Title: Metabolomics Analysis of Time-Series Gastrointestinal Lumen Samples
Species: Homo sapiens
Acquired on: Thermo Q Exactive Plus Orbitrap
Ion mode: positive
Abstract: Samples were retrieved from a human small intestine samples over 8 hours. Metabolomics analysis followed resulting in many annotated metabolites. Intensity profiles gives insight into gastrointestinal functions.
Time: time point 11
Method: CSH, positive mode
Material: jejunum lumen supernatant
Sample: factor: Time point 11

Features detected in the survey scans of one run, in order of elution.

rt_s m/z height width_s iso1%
560 237.0770 1.6e5 21 -
560 213.2321 1.3e5 5 -
561 214.0308 6.4e5 2 -
561 214.0679 1.9e5 2 -
561 214.1164 1.7e5 2 -
561 304.2624 1.4e5 8 -
561 198.1968 1.4e5 7 -
562 214.0340 7.7e5 14 -
562 142.0043 4.2e5 11 -
562 217.1056 2.8e5 133 -
562 196.1809 1.5e5 8 -
562 462.8751 1.4e5 2 -
563 135.1021 5.8e5 17 7
564 214.1496 6.8e5 4 -
564 803.5471 5.8e5 33 -
565 214.0306 6.5e5 3 -
565 125.1079 5.3e5 119 -
565 1128.3210 2.5e5 5 -
565 334.2367 1.7e5 23 -
565 140.9979 1.3e5 9 -
566 214.0660 2.0e5 9 -
566 215.1058 1.2e5 10 -
566 196.1806 1.6e5 4 -
567 139.1235 7.8e5 3 -
567 1130.3209 3.5e5 4 51
567 1129.3221 3.0e5 5 -
567 397.3805 1.9e5 8 -
567 692.8376 1.7e5 22 -
567 744.8551 1.7e5 6 -
567 534.4541 1.4e5 4 -
567 795.6855 1.2e5 2 -
568 214.0366 4.4e5 1 -
568 214.0556 1.3e5 7 -
569 196.1809 1.8e5 6 -
569 702.8660 1.4e5 3 -
570 214.1498 6.7e5 3 -
570 794.6818 1.9e5 5 -
570 158.1910 1.8e5 30 -
570 749.6265 2.1e5 5 76
570 160.0150 1.3e5 2 -
570 790.5870 1.2e5 2 -
571 198.1776 3.2e5 19 -
571 534.8746 1.8e5 34 -
571 214.0303 5.8e5 4 -
571 183.1947 1.3e5 3 -
572 964.8162 3.2e5 4 79
572 214.0670 1.8e5 7 -
572 950.8013 5.7e5 4 71
572 863.6956 4.6e5 4 61
572 901.6515 3.8e5 4 72
572 907.7330 2.0e5 5 -
572 214.1165 1.5e5 4 -
573 214.1475 7.9e5 7 -
573 214.0614 1.6e5 5 -
573 921.7479 1.5e5 2 -
573 139.1236 7.5e5 15 -
573 214.1097 2.6e5 4 -
574 198.1969 1.3e5 8 -
575 841.8052 2.1e5 5 65
575 855.8214 1.7e5 5 55
575 214.9571 1.6e5 8 -
575 792.6563 3.2e5 5 71
575 799.7581 2.8e5 5 52
577 159.0272 1.2e5 6 -
577 172.1339 1.2e5 3 -
577 711.6077 1.9e5 5 -
577 712.6115 1.5e5 3 -
577 281.2683 1.2e5 4 -
578 214.0346 7.6e5 10 -
578 196.1821 1.9e5 5 -
579 142.9968 3.1e5 41 -
579 214.1163 1.2e5 8 -
579 761.6448 2.1e5 5 66
579 561.5605 1.3e5 4 -
579 283.2835 1.2e5 11 -
581 214.1097 3.5e5 7 -
581 258.1508 2.4e5 55 -
581 213.2294 1.9e5 3 -
581 142.0044 3.8e5 19 -
581 214.9571 1.7e5 2 -
581 140.9978 1.1e5 16 -
582 214.1494 6.9e5 6 -
582 196.1808 1.7e5 13 -
583 214.1453 6.1e5 3 -
583 214.0312 6.1e5 2 -
583 214.0645 1.3e5 4 -
584 135.1021 6.6e5 53 -
584 745.6499 1.2e5 5 -
585 214.0714 3.5e5 3 -
586 198.1816 3.2e5 4 -
586 196.1622 1.7e5 18 -
587 214.0679 2.3e5 14 -
587 1202.3397 1.5e5 5 -
588 196.1804 1.5e5 5 -
589 214.1129 2.5e5 6 -
589 252.0468 2.3e5 29 -
589 167.1550 1.8e5 14 -
589 159.0273 1.3e5 10 -
589 1203.3412 2.2e5 5 103
589 214.9534 1.6e5 3 -
589 213.2328 1.5e5 4 -
589 490.8716 1.4e5 2 -
590 803.5470 5.8e5 20 -
590 743.6342 2.1e5 4 59
590 805.5528 1.2e5 5 -
591 210.0593 1.3e5 3 -
592 159.0271 1.2e5 2 -
592 196.1809 1.6e5 4 -
593 702.8659 1.4e5 4 -
594 142.0044 3.5e5 6 -
594 173.0792 2.2e5 36 -
594 546.8333 1.3e5 3 -
594 588.8216 1.3e5 5 -
594 321.2608 1.3e5 4 -
595 804.5499 3.1e5 14 -
595 304.2623 1.4e5 11 -
595 196.1599 1.8e5 18 -
595 398.8991 1.3e5 4 -
596 214.1502 6.2e5 7 -
596 241.2230 1.3e5 3 -
596 159.0272 1.2e5 4 -
596 214.0670 1.8e5 9 -
596 213.2326 1.3e5 9 -
597 142.9968 3.4e5 59 -
597 214.1131 2.2e5 4 -
598 128.9540 1.2e5 7 -
599 196.1194 1.2e5 16 -
601 214.0338 7.6e5 15 -
601 214.1510 5.2e5 2 -
601 196.1802 1.7e5 7 -
601 198.1968 1.4e5 10 -
601 159.0272 1.5e5 9 -
601 448.3521 1.2e5 2 -
602 139.1235 7.3e5 5 -
602 213.2284 1.7e5 9 -
602 196.1599 1.4e5 5 -
602 718.8553 1.2e5 2 -
603 710.5952 1.8e5 5 -
604 214.1479 7.8e5 28 -
604 546.8334 1.3e5 6 -
604 339.3465 1.2e5 9 -
605 703.5814 2.0e5 5 61
605 708.6677 1.5e5 4 38
605 729.5967 1.5e5 3 -
605 214.0308 6.7e5 4 -
606 687.6080 7.1e5 4 46
606 713.6232 3.9e5 5 -
606 336.2521 3.3e5 84 -
606 714.6265 3.0e5 3 -
606 709.5920 2.8e5 8 -
606 469.3305 1.7e5 4 -
606 727.5809 1.4e5 3 -
606 534.4538 1.3e5 4 -
606 139.1235 7.2e5 14 -
606 711.6072 2.8e5 5 61
606 197.1682 1.2e5 56 -
607 218.1520 1.7e5 3 -
607 350.2554 1.6e5 8 -
607 214.0625 1.5e5 3 -
607 1279.3546 1.3e5 4 -
607 1277.3582 1.8e5 3 -
607 1276.3567 1.3e5 4 -
607 422.3279 1.2e5 7 -
608 214.0679 2.2e5 5 -
609 214.0345 7.5e5 5 -
610 196.1599 1.5e5 5 -
610 214.0638 1.7e5 3 -
611 214.1437 3.2e5 4 -
612 159.0272 1.4e5 9 -
612 196.1623 1.2e5 5 -
613 214.0306 6.3e5 4 -
613 214.1130 2.0e5 12 -
614 214.1095 3.3e5 9 -
614 352.2474 1.7e5 5 -
615 215.1058 1.2e5 12 -
616 142.0044 4.2e5 19 -
616 196.1597 1.5e5 10 -
616 159.0272 1.3e5 3 -
617 214.1450 5.9e5 2 -
617 158.0200 1.2e5 8 -
617 546.8333 1.6e5 4 -
617 140.9977 1.2e5 3 -
619 723.6076 2.2e5 5 44
619 159.0271 1.2e5 2 -
621 196.1808 1.6e5 4 -
621 412.8549 1.2e5 3 -
621 302.1418 1.2e5 2 -
622 214.0347 7.3e5 5 -
622 214.1505 5.5e5 3 -
622 430.2452 3.4e5 60 -
622 211.1944 2.3e5 103 -
623 125.1078 5.9e5 92 -
623 318.2418 3.9e5 210 15
623 804.5500 2.1e5 13 -
623 334.2367 1.6e5 11 -
623 159.0270 1.3e5 4 -
623 469.3306 1.3e5 4 34
623 320.2574 6.1e5 85 20
623 142.0043 4.0e5 7 -
623 478.8455 1.8e5 6 -
623 566.8909 1.3e5 18 -
623 414.8701 1.2e5 2 -
623 731.6336 1.2e5 3 -
624 281.2683 1.4e5 5 -
624 139.1235 7.6e5 10 -
625 180.1602 1.2e5 5 -
625 214.1129 1.7e5 4 -
625 1352.3764 1.3e5 3 110
626 198.9576 1.2e5 2 -
626 214.1444 4.1e5 4 -
628 534.4540 1.6e5 5 33
629 706.6524 1.9e5 3 51
629 1400.2235 1.3e5 4 105
629 727.5819 4.2e5 7 55
629 142.0043 3.9e5 6 -
629 236.1686 1.7e5 5 -
630 1101.8857 2.2e5 6 69
630 214.1062 4.7e5 7 -
630 422.3279 1.4e5 6 -
631 196.1621 1.4e5 10 -
632 196.1602 1.6e5 15 -
632 490.8715 1.5e5 5 -
632 284.9113 1.4e5 3 -
633 214.1503 6.1e5 7 -
633 671.5766 4.9e5 4 40
633 713.6163 2.3e5 9 -
633 687.5500 1.5e5 2 -
633 156.1389 1.2e5 5 -
633 200.1927 1.7e5 10 -
633 291.2442 1.4e5 3 -
634 600.8480 1.2e5 2 -
634 214.1445 5.8e5 7 -
634 150.0273 2.4e5 85 -
634 534.8743 1.5e5 5 -
634 160.0150 1.4e5 6 -
635 214.0300 4.7e5 4 -
635 449.3392 3.0e5 37 -
635 774.6906 1.6e5 3 -
635 385.3479 1.6e5 5 -
635 744.8540 1.6e5 5 -
635 367.3371 1.4e5 5 -
635 842.7632 3.8e5 4 54
635 436.3283 2.7e5 154 -
635 409.3845 2.6e5 10 23
635 369.3524 2.1e5 3 -
635 167.1549 1.7e5 11 -
636 800.7172 4.9e5 5 46
636 793.6140 2.9e5 5 -
636 856.7788 2.8e5 5 62
636 794.6168 2.5e5 2 -
636 619.5087 1.6e5 3 -
636 214.1062 5.0e5 10 -
636 214.9576 1.9e5 5 -
637 214.0679 2.0e5 11 -
637 196.1804 1.5e5 9 -
638 142.0043 4.2e5 23 -
638 799.6948 1.3e5 4 -
638 158.0198 1.3e5 4 -
638 159.0272 1.4e5 15 -
639 214.1164 1.4e5 9 -
640 786.8423 1.3e5 3 -
641 196.1808 1.8e5 11 -
642 187.0624 3.8e5 341 -
642 466.8867 1.8e5 3 -
642 773.6877 4.7e5 4 -
642 793.6138 2.8e5 5 -
642 801.7188 2.2e5 5 46
642 370.3564 1.4e5 4 -
643 725.6237 8.1e5 6 54
643 842.7638 4.4e5 5 70
643 856.7806 3.0e5 4 62
643 214.1097 2.9e5 17 -
643 214.0679 1.5e5 4 -
643 423.3999 1.3e5 3 -
643 243.9424 1.7e5 4 -
643 210.0592 1.5e5 11 -
644 772.6849 7.7e5 5 -
644 369.3530 4.5e5 5 -
644 800.7169 3.5e5 5 -
644 741.5972 2.2e5 5 69
644 794.6172 1.5e5 3 32
644 159.0271 1.4e5 6 -
644 214.1471 8.0e5 24 -
644 214.0748 5.5e5 147 -
644 214.1130 2.1e5 9 -
644 779.6461 1.9e5 4 -
644 220.0518 1.5e5 5 -
644 799.6948 1.4e5 4 -
644 291.2441 1.4e5 4 -
645 227.2073 1.5e5 3 -
645 214.0367 4.7e5 7 -
646 297.2632 1.8e5 9 -
646 142.9967 2.7e5 9 -
648 159.0270 1.3e5 4 -
649 804.5493 1.6e5 5 -
649 214.1182 1.7e5 6 -
649 304.2623 1.5e5 7 -
650 138.1283 1.6e5 18 -
650 252.0467 1.8e5 11 -
651 158.0199 1.3e5 10 -
651 829.7287 1.7e5 3 54
652 218.9207 2.9e5 149 -
652 142.1596 1.3e5 3 -
653 824.7737 1.7e5 9 -
653 214.9574 1.6e5 7 -
653 236.1685 1.5e5 7 -
653 159.0272 1.3e5 7 -
653 214.1448 5.9e5 3 -
654 699.6077 2.5e5 4 -
654 729.5974 1.8e5 6 -
655 1405.2595 1.8e5 3 60
656 1378.2418 4.7e5 5 90
656 1353.2288 2.8e5 6 44
656 411.3913 1.6e5 4 -
656 1404.2539 1.7e5 5 -
656 709.6706 1.6e5 5 -
657 214.0345 8.0e5 7 -
657 191.1801 1.8e5 4 -
657 140.9979 1.5e5 13 -
657 167.0347 1.3e5 5 -
657 708.6680 3.5e5 4 -
657 217.1956 2.4e5 3 -
657 736.6993 2.3e5 3 45
657 395.3687 2.2e5 5 -
657 687.6076 2.2e5 4 -
657 1352.2247 2.2e5 5 -
657 399.3960 1.4e5 4 -
658 566.8907 1.9e5 11 -
658 668.6367 1.7e5 4 -
658 366.3744 1.7e5 7 -
658 281.2681 1.7e5 5 -
658 688.6103 1.6e5 5 -
658 669.6400 1.3e5 3 -
658 128.9540 1.2e5 3 -
658 1364.2235 1.5e5 3 101
659 214.0308 6.5e5 5 -
659 214.1446 6.1e5 4 9
659 198.1969 1.4e5 4 -
659 214.1130 2.5e5 14 -
659 1338.2094 1.9e5 4 123
659 214.0644 1.8e5 18 -
659 696.6668 1.2e5 3 -
660 674.5956 2.0e5 5 -
660 142.0044 4.3e5 12 -
660 702.8660 1.6e5 5 -
661 214.1477 8.4e5 29 -
661 139.1235 8.1e5 31 -
661 673.5921 3.8e5 5 -
661 159.0272 1.4e5 14 -
661 490.8715 1.7e5 5 -
661 158.0353 1.4e5 28 -
661 548.4690 1.3e5 4 -
661 588.8216 1.2e5 5 -
662 422.8836 2.1e5 53 -
663 214.0352 7.3e5 5 -
663 135.1021 5.7e5 58 -
663 213.2286 2.0e5 3 -
663 214.9577 1.9e5 4 -
664 430.2453 2.2e5 8 -
664 334.2366 1.7e5 6 -
664 291.2441 1.4e5 5 -
664 155.1548 1.2e5 9 -
664 415.2741 3.8e5 19 -
664 803.5463 2.6e5 7 48
664 252.0468 1.7e5 4 -
664 304.2623 1.5e5 6 -
664 381.2995 1.3e5 2 -
665 214.1129 2.1e5 12 -
665 237.0770 1.9e5 8 -
665 292.2269 1.5e5 4 -
665 227.2074 1.3e5 6 -
665 215.1058 1.3e5 20 -
666 214.0713 3.9e5 15 -
666 144.1752 2.4e5 85 -
666 257.1692 1.3e5 2 -
667 142.0043 4.4e5 5 -
667 138.0919 1.2e5 5 -
667 890.7656 5.5e5 6 50
667 214.1434 2.8e5 4 -
667 409.3844 2.2e5 4 -
667 873.7850 1.7e5 3 -
667 925.8989 1.7e5 4 71
668 423.4001 2.9e5 5 -
668 896.8501 1.8e5 4 -
668 868.8299 1.8e5 4 -
669 310.2391 1.2e5 3 -
669 424.4033 1.2e5 4 -
670 727.6392 3.0e5 6 -
670 196.1805 1.6e5 6 -
670 140.9978 1.2e5 7 -
670 750.7959 1.2e5 5 -
671 139.1235 8.5e5 27 -
671 728.6428 2.4e5 6 -
671 210.0592 1.5e5 13 -
671 634.8788 1.3e5 6 -
671 214.0627 1.7e5 6 -
672 142.0043 3.3e5 2 -
672 214.1163 2.1e5 7 -
672 422.3281 1.6e5 5 -
672 744.8545 2.1e5 9 -
